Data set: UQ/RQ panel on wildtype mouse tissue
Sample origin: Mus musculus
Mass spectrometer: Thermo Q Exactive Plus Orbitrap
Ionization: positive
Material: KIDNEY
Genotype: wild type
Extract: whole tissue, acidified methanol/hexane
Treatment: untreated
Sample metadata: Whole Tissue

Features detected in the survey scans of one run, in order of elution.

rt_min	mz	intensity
8.38	885.780	3.0e4
8.38	943.719	3.7e4
8.38	968.749	3.0e4
8.39	938.725	2.5e4
8.39	881.662	2.4e4
8.39	841.679	2.3e4
8.39	936.725	2.1e4
8.39	730.570	2.1e4
8.39	914.733	2.0e4
8.39	791.546	1.9e4
8.39	615.573	6.4e4
8.40	902.749	1.8e4
8.40	810.571	2.4e4
8.40	835.587	1.8e4
8.40	686.445	2.0e4
8.41	730.566	2.1e4
8.41	617.471	1.9e4
8.41	938.730	2.7e4
8.41	791.549	2.1e4
8.41	732.562	1.9e4
8.42	942.722	2.7e4
8.42	936.698	2.3e4
8.42	928.775	1.9e4
8.43	909.792	6.5e4
8.43	944.720	2.3e4
8.43	773.540	2.3e4
8.43	738.518	1.9e4
8.44	881.659	2.1e4
8.44	796.544	1.8e4
8.44	908.686	2.2e4
8.45	934.703	2.5e4
8.45	881.630	2.5e4
8.45	605.534	2.1e4
8.45	886.686	2.0e4
8.45	843.699	1.9e4
8.45	931.663	1.9e4
8.46	909.696	4.4e4
8.46	909.682	3.4e4
8.46	939.739	2.4e4
8.47	811.578	2.0e4
8.47	615.586	6.6e4
8.47	910.697	3.2e4
8.47	889.667	2.4e4
8.48	753.511	1.8e4
8.48	906.869	2.3e4
8.48	886.703	1.8e4
8.49	909.696	5.6e4
8.49	727.456	1.9e4
8.49	669.628	2.2e4
8.49	710.513	1.9e4
8.49	701.407	2.9e4
8.49	853.746	1.8e4
8.49	793.589	2.6e4
8.50	904.856	2.0e4
8.50	645.508	1.9e4
8.50	615.574	7.1e4
8.50	927.744	2.6e4
8.50	835.580	2.5e4
8.50	732.557	2.4e4
8.50	940.739	2.2e4
8.50	729.409	2.1e4
8.50	761.593	1.9e4
8.51	638.615	2.7e4
8.51	872.758	2.1e4
8.51	934.698	2.0e4
8.51	945.725	2.5e4
8.51	796.524	1.8e4
8.52	916.685	1.9e4
8.52	681.486	5.2e4
8.52	892.689	4.2e4
8.52	900.764	3.8e4
8.52	941.711	3.7e4
8.52	944.713	2.5e4
8.52	866.680	2.1e4
8.52	839.644	2.0e4
8.52	903.760	1.9e4
8.52	767.530	1.8e4
8.52	649.442	1.8e4
8.53	906.871	2.3e4
8.53	878.810	2.0e4
8.54	793.594	3.0e4
8.54	631.551	2.7e4
8.54	881.636	2.5e4
8.54	727.457	2.1e4
8.54	934.713	1.9e4
8.54	906.842	2.1e4
8.54	642.513	2.8e4
8.55	701.404	2.8e4
8.55	915.691	3.4e4
8.55	938.726	3.1e4
8.55	701.412	2.5e4
8.55	889.661	2.1e4
8.55	914.735	2.1e4
8.55	901.744	2.0e4
8.55	748.548	2.0e4
8.55	883.669	2.6e4
8.55	931.676	2.2e4
8.55	886.706	2.2e4
8.55	753.519	1.8e4
8.55	969.733	2.2e4
8.56	834.597	2.1e4
8.56	751.531	1.8e4
8.56	638.602	2.8e4
8.57	791.548	2.1e4
8.57	934.697	2.0e4
8.57	788.619	1.9e4
8.57	726.455	1.9e4
8.58	906.870	2.5e4
8.58	883.646	3.0e4
8.59	900.773	2.3e4
8.60	926.756	2.0e4
8.60	661.505	1.9e4
8.60	835.584	1.9e4
8.60	879.601	1.9e4
8.60	934.705	2.3e4
8.61	701.401	2.4e4
8.61	773.539	2.4e4
8.61	866.689	2.1e4
8.61	881.760	1.9e4
8.61	967.713	1.9e4
8.61	900.786	2.1e4
8.62	910.687	4.0e4
8.62	942.717	2.0e4
8.62	889.668	2.2e4
8.63	835.580	2.2e4
8.64	605.420	2.1e4
8.64	808.579	1.9e4
8.64	884.668	2.9e4
8.64	927.729	2.0e4
8.65	839.643	1.9e4
8.65	617.471	2.0e4
8.65	934.868	1.8e4
8.65	811.582	2.1e4
8.67	788.895	2.0e4
8.67	931.677	1.9e4
8.67	782.565	1.9e4
8.68	940.749	2.1e4
8.68	914.734	2.2e4
8.68	886.701	2.1e4
8.68	941.709	3.2e4
8.68	926.763	2.4e4
8.68	701.410	2.7e4
8.68	889.669	2.2e4
8.68	872.746	2.1e4
8.68	834.591	2.0e4
8.68	857.668	1.8e4
8.69	677.481	1.9e4
8.69	649.446	1.8e4
8.70	727.457	1.8e4
8.70	661.507	1.8e4
8.70	940.763	2.1e4
8.70	635.462	3.1e4
8.70	693.492	1.9e4
8.70	788.622	1.8e4
8.71	916.698	1.9e4
8.71	601.475	1.9e4
8.72	810.566	2.2e4
8.72	762.564	1.8e4
8.72	767.529	1.9e4
8.74	887.697	1.9e4
8.74	732.557	1.8e4
8.74	796.523	1.9e4
8.74	787.607	1.8e4
8.74	937.719	4.9e4
8.74	868.698	4.4e4
8.74	865.675	3.4e4
8.74	899.748	3.3e4
8.74	884.680	2.9e4
8.74	701.412	2.6e4
8.74	879.598	2.3e4
8.74	927.712	2.1e4
8.75	872.753	1.9e4
8.76	738.510	2.3e4
8.76	727.454	2.0e4
8.76	710.507	2.0e4
8.77	881.634	2.4e4
8.77	701.402	2.4e4
8.77	841.675	2.1e4
8.78	925.756	3.5e4
8.78	899.750	3.4e4
8.78	940.756	2.3e4
8.78	914.729	2.1e4
8.78	661.505	2.1e4
8.78	924.767	2.7e4
8.79	835.582	2.7e4
8.79	941.697	2.1e4
8.79	934.703	2.3e4
8.79	677.482	1.9e4
8.79	765.525	2.0e4
8.79	879.600	2.0e4
8.79	702.536	1.9e4
8.79	649.446	1.8e4
8.79	751.527	2.1e4
8.79	834.602	1.9e4
8.80	782.568	2.0e4
8.81	926.751	1.9e4
8.81	942.716	1.9e4
8.81	813.619	1.8e4
8.81	939.747	3.9e4
8.81	881.647	2.5e4
